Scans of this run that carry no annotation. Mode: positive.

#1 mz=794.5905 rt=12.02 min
mass/charge	rel_int [%]
177.077	3
184.074	7
200.963	3
226.960	4
362.904	4
521.255	4
542.478	10
543.483	4
615.480	6
658.409	4
658.610	100
659.619	56
660.612	11
666.485	10
667.503	6
725.411	4
725.549	9
738.470	3

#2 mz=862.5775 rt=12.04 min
mass/charge	rel_int [%]
135.001	9
158.963	80
226.916	10
226.955	100
270.971	7
296.132	6
301.202	6
542.455	10
542.503	9
543.480	6
658.617	27
659.612	17
666.468	20
667.461	7
684.632	6
725.562	17
726.560	7
727.560	6

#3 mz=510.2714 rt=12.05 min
mass/charge	rel_int [%]
374.215	100
508.403	72

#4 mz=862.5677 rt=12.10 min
mass/charge	rel_int [%]
158.965	100
200.965	7
226.947	93
270.973	6
328.927	8
336.931	6
362.925	8
542.495	16
543.489	7
658.510	8
658.604	27
659.543	6
659.614	14
666.442	14
666.480	17
667.476	8
725.545	17
726.560	6

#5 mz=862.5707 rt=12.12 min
mass/charge	rel_int [%]
135.000	11
146.987	14
158.928	10
158.962	80
216.923	16
226.950	100
542.469	18
615.470	10
658.582	15
658.621	20
659.617	11
666.482	35
667.442	11
667.489	13
725.499	12
725.548	24
726.561	15
796.507	16

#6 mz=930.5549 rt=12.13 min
mass/charge	rel_int [%]
158.967	33
200.953	4
216.898	4
226.949	100
227.954	5
243.940	4
294.934	12
379.950	4
420.885	4
542.491	5
658.534	5
658.616	13
659.626	9
666.438	7
666.476	6
725.544	12
726.517	5
726.562	13

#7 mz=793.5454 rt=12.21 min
mass/charge	rel_int [%]
146.982	14
184.033	6
184.074	84
185.075	8
226.949	22
542.487	86
543.496	33
560.257	6
613.482	13
658.612	15
659.608	11
666.483	100
667.485	40
668.492	8
725.552	59
726.559	32
727.560	9
737.468	9

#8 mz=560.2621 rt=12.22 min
mass/charge	rel_int [%]
158.963	5
184.053	1
210.958	1
216.925	3
218.923	2
221.921	3
226.952	7
255.221	1
287.907	1
289.907	5
291.905	1
306.886	1
309.008	1
494.258	1
542.255	2
558.196	2
558.249	10
560.263	100

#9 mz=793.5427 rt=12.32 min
mass/charge	rel_int [%]
146.978	14
158.964	10
184.073	100
185.077	8
226.951	8
542.438	15
542.488	69
543.494	26
613.462	10
615.499	7
666.479	84
667.477	28
725.456	7
725.554	46
726.503	10
726.552	19
727.579	6
737.474	6

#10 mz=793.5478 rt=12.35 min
mass/charge	rel_int [%]
146.984	8
158.962	6
184.074	100
185.073	8
200.954	4
226.947	7
306.894	4
542.484	29
543.496	13
544.497	5
613.455	4
666.430	20
666.485	39
667.485	18
725.560	29
726.483	6
726.557	14
737.472	6

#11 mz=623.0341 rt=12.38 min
mass/charge	rel_int [%]
247.931	7
289.946	7
291.935	7
329.964	9
331.954	16
351.964	9
353.951	7
393.957	19
413.976	16
415.968	14
455.991	22
475.992	21
477.992	46
478.992	8
540.004	100
541.001	12
558.014	29
623.030	78

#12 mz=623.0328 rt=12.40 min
mass/charge	rel_int [%]
245.939	7
247.932	9
289.949	7
331.952	18
351.955	16
393.969	30
413.978	23
415.975	16
455.943	8
455.987	24
457.987	12
475.992	33
477.988	35
540.005	100
541.012	13
558.019	40
559.025	7
623.031	93

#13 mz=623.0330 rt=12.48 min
mass/charge	rel_int [%]
289.941	6
329.967	6
331.950	14
351.964	9
353.958	9
373.962	6
393.969	20
413.975	13
415.973	16
455.985	16
457.982	7
475.993	22
477.987	40
478.990	6
540.006	96
541.007	15
558.014	28
623.032	100

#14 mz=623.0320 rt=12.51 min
mass/charge	rel_int [%]
287.946	6
289.945	8
329.959	5
331.953	14
333.945	6
351.956	8
393.970	25
413.976	13
415.973	15
455.988	26
457.983	8
475.997	25
477.990	39
478.980	6
540.005	92
541.008	15
558.021	33
623.033	100

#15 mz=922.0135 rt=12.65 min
mass/charge	rel_int [%]
236.883	2
301.139	45
302.144	8
385.194	2
566.662	2
578.650	3
609.668	2
621.975	3
622.041	4
643.959	2
689.310	2
745.748	3
849.813	3
922.019	100

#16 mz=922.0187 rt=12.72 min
mass/charge	rel_int [%]
245.082	3
301.082	3
301.140	50
302.147	11
303.152	4
304.241	3
335.258	3
621.707	3
621.987	3
622.041	3
643.968	3
644.009	2
677.976	4
737.735	3
767.932	3
790.005	4
922.021	100

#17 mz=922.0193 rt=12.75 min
mass/charge	rel_int [%]
162.050	2
300.709	2
301.140	48
302.142	11
622.037	3
634.853	2
644.010	6
789.993	4
813.511	3
829.571	2
922.012	100

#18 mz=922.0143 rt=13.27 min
mass/charge	rel_int [%]
301.139	18
302.136	3
331.225	2
342.170	2
565.977	2
622.027	2
644.018	2
677.983	2
678.983	2
789.976	2
922.018	100

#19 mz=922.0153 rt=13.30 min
mass/charge	rel_int [%]
196.075	2
301.143	14
302.148	2
622.026	2
644.005	2
789.980	4
922.017	100

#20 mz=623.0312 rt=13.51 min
mass/charge	rel_int [%]
125.993	5
289.942	8
290.928	5
331.956	13
351.959	9
393.970	22
395.965	5
413.973	14
415.972	16
455.988	20
457.983	7
475.993	24
477.989	41
478.980	6
540.007	100
541.008	11
558.017	35
623.032	94

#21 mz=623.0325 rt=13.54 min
mass/charge	rel_int [%]
269.936	7
287.948	5
289.942	6
290.925	6
331.953	15
351.960	8
353.953	6
393.971	22
413.973	12
415.970	16
455.989	22
457.986	8
475.993	23
477.989	39
540.006	100
541.010	12
558.016	36
623.033	82

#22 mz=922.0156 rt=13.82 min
mass/charge	rel_int [%]
177.100	1
301.141	16
302.129	2
321.252	1
454.939	2
509.862	1
565.977	2
677.986	2
789.987	5
922.015	100

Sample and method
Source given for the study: animalia
Mass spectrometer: maXis
Preparation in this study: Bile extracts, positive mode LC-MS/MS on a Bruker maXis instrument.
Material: bile
Method: positive mode LC-MS/MS, maXis
Dataset: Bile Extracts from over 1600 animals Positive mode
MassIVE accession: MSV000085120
